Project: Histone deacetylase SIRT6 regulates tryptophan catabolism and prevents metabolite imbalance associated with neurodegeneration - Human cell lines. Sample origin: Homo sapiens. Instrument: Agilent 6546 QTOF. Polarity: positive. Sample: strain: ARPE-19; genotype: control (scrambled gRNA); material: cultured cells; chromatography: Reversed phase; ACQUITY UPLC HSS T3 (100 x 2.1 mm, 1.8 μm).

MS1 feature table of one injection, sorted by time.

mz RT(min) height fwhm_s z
764.288 7.17 5.1e4 8 1
363.162 7.17 4.7e4 6 -
878.038 7.17 4.3e4 13 1
878.324 7.17 4.2e4 13 1
877.898 7.17 3.7e4 14 -
764.160 7.17 2.6e4 11 -
879.176 7.17 2.4e4 14 1
878.891 7.17 2.4e4 15 1
212.089 7.19 1.0e5 5 -
178.061 7.19 5.1e4 5 -
878.184 7.19 4.5e4 11 -
878.466 7.19 3.4e4 14 -
333.155 7.19 2.5e4 5 -
351.130 7.19 2.0e4 5 -
401.203 7.19 1.7e4 6 -
319.139 7.19 1.6e4 5 -
640.173 7.21 6.2e4 5 -
433.205 7.21 3.5e4 6 -
878.608 7.21 3.3e4 16 -
360.213 7.21 2.5e4 5 -
409.205 7.21 1.6e4 6 -
181.066 7.23 1.0e5 9 2
208.133 7.23 9.6e4 5 -
361.125 7.23 3.3e4 10 -
59.049 7.23 2.1e4 8 -
398.193 7.23 1.5e4 6 -
441.234 7.23 1.4e4 11 -
73.065 7.25 4.3e4 6 -
131.107 7.25 2.1e4 6 -
166.144 7.25 2.0e4 5 -
213.110 7.25 1.9e4 9 -
187.073 7.25 1.5e4 5 -
388.254 7.27 8.7e4 6 -
302.207 7.27 3.9e4 6 -
276.134 7.27 3.7e4 4 -
433.247 7.27 3.6e4 5 -
280.961 7.27 3.2e4 135 -
371.227 7.27 2.7e4 6 -
357.024 7.27 2.4e4 6 -
379.005 7.27 2.0e4 5 -
409.183 7.27 1.9e4 5 -
578.921 7.27 1.8e4 133 -
174.022 7.29 9.6e4 6 -
223.094 7.29 7.5e4 5 -
200.092 7.29 7.0e4 5 -
183.101 7.29 2.7e4 5 -
328.223 7.29 2.3e4 6 -
233.128 7.29 2.2e4 10 -
218.138 7.29 1.4e4 8 -
502.262 7.31 8.0e4 6 2
502.512 7.31 7.7e4 6 2
459.543 7.31 6.1e4 5 3
421.174 7.31 3.9e4 4 -
384.246 7.31 3.6e4 5 -
86.096 7.31 3.4e4 26 -
669.346 7.31 3.1e4 5 3
283.141 7.31 2.4e4 5 -
688.812 7.31 2.2e4 5 -
383.228 7.31 2.0e4 13 -
576.810 7.31 1.8e4 8 2
225.073 7.34 3.0e4 6 -
336.191 7.34 2.3e4 5 -
141.959 7.34 2.3e4 128 -
57.070 7.34 1.5e4 53 -
588.953 7.36 1.2e5 6 3
334.139 7.36 7.7e4 5 -
297.127 7.36 7.0e4 6 -
320.124 7.36 4.8e4 8 -
346.197 7.36 3.2e4 6 -
251.124 7.36 3.0e4 5 -
398.135 7.36 2.7e4 5 -
882.926 7.36 2.0e4 5 -
104.071 7.36 1.8e4 393 -
259.201 7.38 2.4e4 5 -
467.195 7.38 1.5e4 5 -
211.094 7.38 1.4e4 14 -
407.188 7.40 5.7e4 6 -
477.230 7.40 3.1e4 8 -
73.065 7.40 2.8e4 6 -
402.233 7.40 1.8e4 5 -
551.966 7.40 1.4e4 49 -
217.154 7.42 7.9e4 6 -
378.215 7.42 6.9e4 5 -
262.110 7.42 5.5e4 5 -
192.066 7.42 4.4e4 5 -
281.096 7.42 2.3e4 6 -
151.035 7.42 1.8e4 294 -
115.075 7.42 1.7e4 8 -
321.987 7.44 5.1e4 134 -
379.197 7.44 4.3e4 5 -
433.247 7.44 4.1e4 5 -
193.143 7.44 2.3e4 10 -
244.658 7.44 2.3e4 4 -
634.292 7.44 1.6e4 5 -
628.901 7.44 1.5e4 28 -
145.049 7.44 1.4e4 56 -
432.280 7.46 6.7e4 5 -
172.006 7.46 5.1e4 5 -
399.127 7.46 4.3e4 5 -
415.253 7.46 2.7e4 6 -
143.070 7.46 1.8e4 5 -
379.222 7.48 6.7e4 6 2
378.165 7.48 1.7e4 6 -
746.379 7.48 1.4e4 5 -
243.134 7.50 5.6e4 5 -
267.168 7.50 5.5e4 5 -
218.079 7.50 3.5e4 16 -
236.163 7.50 2.3e4 5 -
285.279 7.50 1.9e4 297 -
301.975 7.50 1.7e4 125 -
290.196 7.50 1.6e4 13 -
536.278 7.52 1.1e5 6 2
287.100 7.52 6.7e4 5 -
265.118 7.52 6.5e4 6 -
178.086 7.52 6.3e4 24 -
304.211 7.52 3.5e4 5 -
385.244 7.52 1.7e4 8 -
761.158 7.52 1.5e4 30 -
438.237 7.54 6.2e4 9 2
334.139 7.54 2.0e4 5 -
160.133 7.57 8.8e4 6 -
461.253 7.57 7.7e4 6 -
451.214 7.57 5.2e4 6 1
287.146 7.57 4.3e4 5 -
428.204 7.57 4.1e4 5 -
282.191 7.57 3.8e4 5 -
521.256 7.57 3.2e4 6 1
167.034 7.57 1.9e4 5 -
149.023 7.57 1.8e4 5 -
224.029 7.59 3.6e4 5 -
118.094 7.59 3.5e4 10 -
558.276 7.59 1.9e4 5 -
303.141 7.59 1.7e4 8 -
139.052 7.61 8.8e4 5 -
105.034 7.61 6.5e4 5 -
476.306 7.61 5.2e4 5 -
281.095 7.61 2.9e4 6 -
601.333 7.61 2.3e4 15 1
459.279 7.61 2.0e4 5 -
289.162 7.61 1.5e4 15 -
690.976 7.63 5.0e4 8 1
191.008 7.63 2.7e4 8 -
153.052 7.63 2.5e4 8 -
267.042 7.63 2.4e4 9 -
676.194 7.63 2.3e4 9 1
327.079 7.63 2.3e4 6 -
206.055 7.63 1.6e4 177 -
232.993 7.63 1.4e4 10 -
330.238 7.63 1.4e4 5 -
297.088 7.65 5.0e4 6 -
304.165 7.65 4.7e4 5 -
370.487 7.65 3.6e4 4 -
275.106 7.65 2.5e4 6 -
242.060 7.65 2.0e4 9 -
379.069 7.67 1.2e5 5 1
373.061 7.67 5.2e4 5 -
125.986 7.67 2.5e4 289 -
255.156 7.67 2.0e4 6 -
783.854 7.67 1.8e4 6 2
202.180 7.67 1.5e4 5 -
297.127 7.69 1.1e5 6 1
111.117 7.69 5.3e4 5 -
565.282 7.69 3.5e4 5 1
465.193 7.69 1.8e4 6 -
438.727 7.69 1.8e4 5 -
380.179 7.69 1.8e4 6 -
197.078 7.69 1.7e4 8 -
129.127 7.69 1.7e4 5 -
180.102 7.71 1.1e5 5 -
202.084 7.71 9.9e4 5 -
203.139 7.71 6.3e4 5 -
302.150 7.71 3.0e4 10 -
160.097 7.71 1.6e4 5 -
525.287 7.73 1.1e5 5 1
401.276 7.73 6.0e4 5 -
119.090 7.73 5.5e4 415 1
243.134 7.73 4.9e4 5 -
280.154 7.73 4.0e4 5 -
520.332 7.73 3.8e4 4 -
495.241 7.73 3.0e4 6 -
267.132 7.73 2.8e4 5 -
588.779 7.73 2.0e4 5 -
72.081 7.73 2.0e4 452 -
289.100 7.75 5.2e4 5 -
414.224 7.75 3.6e4 5 -
342.238 7.75 2.1e4 14 -
130.008 7.75 1.7e4 55 -
307.083 7.75 1.7e4 168 -
276.180 7.75 1.4e4 5 -
229.104 7.77 1.1e5 6 -
302.196 7.77 9.2e4 8 1
334.222 7.77 4.1e4 5 -
274.110 7.77 3.0e4 6 -
209.078 7.77 1.8e4 5 -
354.144 7.77 1.5e4 5 -
74.531 7.77 1.4e4 51 -
219.113 7.80 1.1e5 5 1
606.919 7.80 1.0e5 184 1
73.532 7.80 7.0e4 335 -
241.109 7.80 4.2e4 8 2
609.309 7.80 3.4e4 6 -
489.265 7.80 2.3e4 5 -
264.196 7.80 1.8e4 5 -
110.020 7.80 1.6e4 53 -
102.055 7.80 1.6e4 253 -
630.189 7.82 5.1e4 5 1
557.780 7.82 2.7e4 5 2
133.105 7.82 1.9e4 491 -
82.026 7.82 1.7e4 49 -
101.060 7.82 1.5e4 13 -
136.075 7.84 1.3e5 6 1
258.115 7.84 1.1e5 13 1
569.313 7.84 7.7e4 6 1
61.007 7.84 4.4e4 311 -
398.819 7.84 3.3e4 6 3
564.358 7.84 2.4e4 5 -
539.267 7.84 2.3e4 6 -
172.956 7.84 2.2e4 138 -
359.228 7.84 1.9e4 6 -
296.152 7.84 1.9e4 5 -
332.216 7.84 1.7e4 5 -
509.220 7.84 1.4e4 6 -
453.343 7.86 6.7e4 5 -
173.165 7.86 5.7e4 5 -
191.154 7.86 2.5e4 4 -
143.040 7.86 2.0e4 122 -
374.228 7.86 1.9e4 6 -
275.103 7.86 1.6e4 5 -
584.701 7.88 2.2e4 6 -
584.902 7.88 1.7e4 5 -
74.033 7.88 1.6e4 51 -
167.013 7.90 3.1e4 312 -
253.141 7.90 2.4e4 11 -
653.334 7.90 2.4e4 5 -
259.151 7.90 1.6e4 14 -
199.094 7.92 1.0e5 11 1
174.112 7.92 6.7e4 5 1
196.094 7.92 3.7e4 5 -
302.207 7.92 3.3e4 5 -
197.079 7.92 2.5e4 6 -
162.112 7.92 2.4e4 212 -
104.107 7.92 1.7e4 53 -
434.191 7.94 6.4e4 8 1
744.770 7.94 5.2e4 8 -
744.862 7.94 4.0e4 8 -
318.164 7.94 3.9e4 5 -
744.953 7.94 3.6e4 8 -
745.043 7.94 2.4e4 8 -
682.622 7.94 1.7e4 6 3
744.405 7.94 1.5e4 6 -
682.873 7.94 1.4e4 8 -
303.077 7.96 1.3e5 5 -
210.110 7.96 1.1e5 5 -
819.047 7.96 7.6e4 8 -
868.367 7.96 7.5e4 5 2
543.249 7.96 6.5e4 5 -
819.148 7.96 6.1e4 8 -
818.947 7.96 5.6e4 8 2
819.248 7.96 5.2e4 9 -
879.358 7.96 5.1e4 6 2
744.588 7.96 5.0e4 8 -
909.939 7.96 5.0e4 10 -
744.680 7.96 4.9e4 8 -
909.828 7.96 4.1e4 9 3
188.128 7.96 4.1e4 6 -
818.846 7.96 3.7e4 8 2
909.717 7.96 3.5e4 9 3
910.274 7.96 3.5e4 9 -
333.090 7.96 3.2e4 5 -
327.189 7.96 2.5e4 5 -
682.707 7.96 2.0e4 6 -
301.152 7.96 2.0e4 6 -
225.110 7.96 2.0e4 6 -
170.118 7.96 2.0e4 5 -
818.746 7.96 2.0e4 8 -
251.088 7.96 1.9e4 5 -
682.790 7.96 1.9e4 8 -
909.606 7.96 1.6e4 6 -
830.256 7.96 1.6e4 6 3
819.548 7.96 1.6e4 5 -
583.292 7.96 1.5e4 5 -
952.632 7.96 1.5e4 5 -
114.066 7.96 1.5e4 383 -
184.985 7.96 1.4e4 54 -
276.126 7.98 1.4e5 5 -
803.846 7.98 4.5e4 6 2
766.777 7.98 3.8e4 13 -
744.497 7.98 2.7e4 8 -
766.545 7.98 2.7e4 11 -
766.931 7.98 2.6e4 11 -
830.341 7.98 2.5e4 10 3
905.826 7.98 2.5e4 11 -
779.518 7.98 2.1e4 6 -
857.468 7.98 2.0e4 6 -
952.520 7.98 1.9e4 6 -
779.610 7.98 1.9e4 6 -
857.369 7.98 1.7e4 8 -
128.107 7.98 1.7e4 10 -
906.189 7.98 1.7e4 9 -
779.701 7.98 1.6e4 8 -
711.866 7.98 1.6e4 6 -
857.571 7.98 1.6e4 6 -
90.008 7.98 1.6e4 51 -
779.791 7.98 1.5e4 5 -
141.072 7.98 1.5e4 21 -
857.270 7.98 1.4e4 5 -
952.744 7.98 1.4e4 6 -
145.134 8.00 7.2e4 5 -
506.242 8.00 6.3e4 5 -
766.854 8.00 3.4e4 11 -
830.423 8.00 3.2e4 14 3
905.916 8.00 3.1e4 10 -
766.623 8.00 2.9e4 13 -
712.151 8.00 2.8e4 10 -
996.505 8.00 2.7e4 13 -
906.008 8.00 2.6e4 10 -
712.008 8.00 2.4e4 11 -
767.008 8.00 2.2e4 11 -
360.213 8.00 2.1e4 4 -
712.224 8.00 1.9e4 10 -
905.734 8.00 1.8e4 10 -
344.254 8.00 1.7e4 18 -
664.675 8.00 1.5e4 5 -
761.193 8.02 1.1e5 5 1
245.186 8.02 9.3e4 6 -
237.157 8.02 4.9e4 5 -
766.700 8.02 3.8e4 13 -
830.507 8.02 3.3e4 11 -
712.079 8.02 2.7e4 11 -
996.609 8.02 2.6e4 11 -
906.098 8.02 2.5e4 11 -
267.119 8.02 2.2e4 8 -
996.407 8.02 2.2e4 15 -
996.308 8.02 2.2e4 14 2
711.936 8.02 2.2e4 10 -
906.280 8.02 1.6e4 8 -
840.444 8.05 5.8e4 5 -
845.297 8.05 3.7e4 13 -
845.012 8.05 2.8e4 10 2
910.243 8.05 2.7e4 11 -
950.946 8.05 2.6e4 16 -
910.011 8.05 2.5e4 13 -
910.394 8.05 2.5e4 14 -
788.811 8.05 2.4e4 11 3
830.841 8.05 2.1e4 11 -
950.886 8.05 2.0e4 15 -
739.761 8.05 1.8e4 9 -
996.203 8.05 1.8e4 10 2
238.045 8.07 1.3e5 6 -
891.801 8.07 8.4e4 6 3
669.353 8.07 6.2e4 6 -
993.063 8.07 5.3e4 18 1
993.125 8.07 5.2e4 19 1
845.226 8.07 4.7e4 11 -
669.103 8.07 4.1e4 6 2
239.139 8.07 4.0e4 5 -
899.461 8.07 3.5e4 5 -
845.155 8.07 3.5e4 11 -
845.368 8.07 3.4e4 13 -
934.766 8.07 3.3e4 16 -
934.648 8.07 3.2e4 15 -
788.878 8.07 2.7e4 13 -
910.319 8.07 2.7e4 13 -
985.844 8.07 2.4e4 11 -
951.065 8.07 2.4e4 11 -
986.013 8.07 2.0e4 11 -
951.006 8.07 2.0e4 14 -
985.928 8.07 2.0e4 10 -
985.761 8.07 1.8e4 9 -
910.473 8.07 1.7e4 19 -
844.939 8.07 1.7e4 11 2
739.699 8.07 1.6e4 10 -
986.178 8.07 1.6e4 5 -
906.459 8.07 1.5e4 6 -
739.574 8.07 1.5e4 8 -
845.585 8.07 1.4e4 5 -
882.945 8.07 1.4e4 13 -
881.168 8.09 1.4e5 16 -
881.224 8.09 1.3e5 16 -
881.280 8.09 1.3e5 16 -
991.689 8.09 1.3e5 18 1
881.112 8.09 1.1e5 18 -
992.562 8.09 1.0e5 18 1
992.750 8.09 9.2e4 18 1
990.875 8.09 9.0e4 16 1
881.057 8.09 8.9e4 18 3
881.447 8.09 7.5e4 18 1
660.131 8.09 6.3e4 6 -
881.001 8.09 5.6e4 18 3
881.502 8.09 5.4e4 18 -
932.647 8.09 5.0e4 18 -
239.089 8.09 4.3e4 5 -
934.589 8.09 4.0e4 16 -
845.082 8.09 3.6e4 11 -
934.707 8.09 3.5e4 15 -
789.011 8.09 3.1e4 11 -
834.897 8.09 3.0e4 15 -
788.945 8.09 3.0e4 11 -
881.613 8.09 3.0e4 16 -
934.886 8.09 3.0e4 16 -
